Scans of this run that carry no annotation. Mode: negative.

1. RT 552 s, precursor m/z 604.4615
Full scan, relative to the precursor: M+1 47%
126.9053 753 / 602.4094 145 / 604.4633 999

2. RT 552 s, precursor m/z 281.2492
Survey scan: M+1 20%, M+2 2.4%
281.2478 999

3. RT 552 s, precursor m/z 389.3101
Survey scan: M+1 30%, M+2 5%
329.2834 999

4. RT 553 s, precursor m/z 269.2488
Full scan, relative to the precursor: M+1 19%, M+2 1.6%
269.2485 999

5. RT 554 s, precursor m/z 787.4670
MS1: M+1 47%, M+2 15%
126.9053 181 / 253.2182 64 / 785.4527 203 / 787.4653 999

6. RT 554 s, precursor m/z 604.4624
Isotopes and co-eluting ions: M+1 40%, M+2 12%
126.9057 999 / 604.4543 777

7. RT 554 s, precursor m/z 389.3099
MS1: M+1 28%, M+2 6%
330.2860 999

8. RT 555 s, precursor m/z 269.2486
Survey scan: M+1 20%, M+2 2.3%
268.2359 25 / 269.2484 999

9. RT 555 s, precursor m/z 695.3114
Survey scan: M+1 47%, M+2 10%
126.9056 999 / 695.3045 973

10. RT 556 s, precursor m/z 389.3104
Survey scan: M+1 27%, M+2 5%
329.2895 999

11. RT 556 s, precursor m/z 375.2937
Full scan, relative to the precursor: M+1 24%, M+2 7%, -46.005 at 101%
281.2500 999

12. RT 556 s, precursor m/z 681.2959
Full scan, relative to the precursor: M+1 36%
126.9053 999 / 186.9271 35 / 456.3146 32

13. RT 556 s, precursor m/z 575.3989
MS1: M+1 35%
126.9060 316 / 225.1827 313 / 226.1894 201 / 269.2491 704 / 349.2050 647 / 575.4008 999

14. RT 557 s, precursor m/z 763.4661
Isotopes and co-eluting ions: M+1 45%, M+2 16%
126.9050 54 / 225.0118 17 / 251.2029 17 / 462.3410 15 / 529.2534 33 / 761.4377 24 / 763.4667 999

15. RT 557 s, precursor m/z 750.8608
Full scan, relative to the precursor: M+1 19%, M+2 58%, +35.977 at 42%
126.9051 999 / 288.7774 28

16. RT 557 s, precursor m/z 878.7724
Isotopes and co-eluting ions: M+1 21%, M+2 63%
126.9049 999 / 288.7786 118

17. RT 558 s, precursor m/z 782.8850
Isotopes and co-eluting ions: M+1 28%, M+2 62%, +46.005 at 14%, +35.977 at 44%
126.9048 999 / 288.7857 24

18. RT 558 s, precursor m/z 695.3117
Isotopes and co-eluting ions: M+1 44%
126.9040 999 / 208.8486 298 / 695.3154 957

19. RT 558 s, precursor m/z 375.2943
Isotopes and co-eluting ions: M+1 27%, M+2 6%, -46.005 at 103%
281.2451 999

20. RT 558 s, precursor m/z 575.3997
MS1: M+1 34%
126.9045 860 / 225.1857 738 / 243.1877 239 / 243.1957 250 / 269.2487 999 / 331.1967 228 / 349.2059 339

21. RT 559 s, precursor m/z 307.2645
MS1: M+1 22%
220.0872 68 / 307.2643 999

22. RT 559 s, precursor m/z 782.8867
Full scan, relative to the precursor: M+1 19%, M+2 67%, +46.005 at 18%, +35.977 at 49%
126.9046 999 / 288.7805 77 / 307.2605 39

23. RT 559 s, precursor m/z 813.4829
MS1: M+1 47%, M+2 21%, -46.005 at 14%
126.9049 999 / 188.9030 67 / 257.2361 71 / 811.4683 87 / 813.4833 824

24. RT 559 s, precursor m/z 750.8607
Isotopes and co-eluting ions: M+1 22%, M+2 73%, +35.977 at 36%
126.9048 999

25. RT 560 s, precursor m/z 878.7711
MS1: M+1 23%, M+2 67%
126.9047 999 / 288.7780 111 / 290.7755 43

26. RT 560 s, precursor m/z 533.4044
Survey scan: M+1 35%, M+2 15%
126.9044 730 / 473.3854 999 / 474.3887 357 / 475.3826 78

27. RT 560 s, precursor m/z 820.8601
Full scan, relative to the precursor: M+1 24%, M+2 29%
126.9046 999 / 196.8427 40 / 288.7772 29

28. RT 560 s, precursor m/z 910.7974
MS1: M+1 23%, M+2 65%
126.9050 999 / 269.2493 28 / 288.7787 165 / 290.7741 32

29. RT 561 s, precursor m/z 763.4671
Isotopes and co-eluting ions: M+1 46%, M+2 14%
126.9048 30 / 161.0947 10 / 164.9871 12 / 763.4655 999

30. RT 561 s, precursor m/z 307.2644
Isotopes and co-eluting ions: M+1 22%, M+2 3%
290.1706 57 / 307.2646 999

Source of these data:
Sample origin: Asparagopsis taxiformis
Acquired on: Bruker timsTOF
Preparation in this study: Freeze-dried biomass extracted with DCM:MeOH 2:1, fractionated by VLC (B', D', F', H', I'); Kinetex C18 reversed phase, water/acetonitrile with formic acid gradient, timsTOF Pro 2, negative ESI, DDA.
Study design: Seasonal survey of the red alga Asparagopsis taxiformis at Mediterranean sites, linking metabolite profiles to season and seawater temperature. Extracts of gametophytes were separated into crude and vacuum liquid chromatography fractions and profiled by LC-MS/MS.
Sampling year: 2021
Time: Winter
Extract: crude extract
Material: gametophyte thalli
Study: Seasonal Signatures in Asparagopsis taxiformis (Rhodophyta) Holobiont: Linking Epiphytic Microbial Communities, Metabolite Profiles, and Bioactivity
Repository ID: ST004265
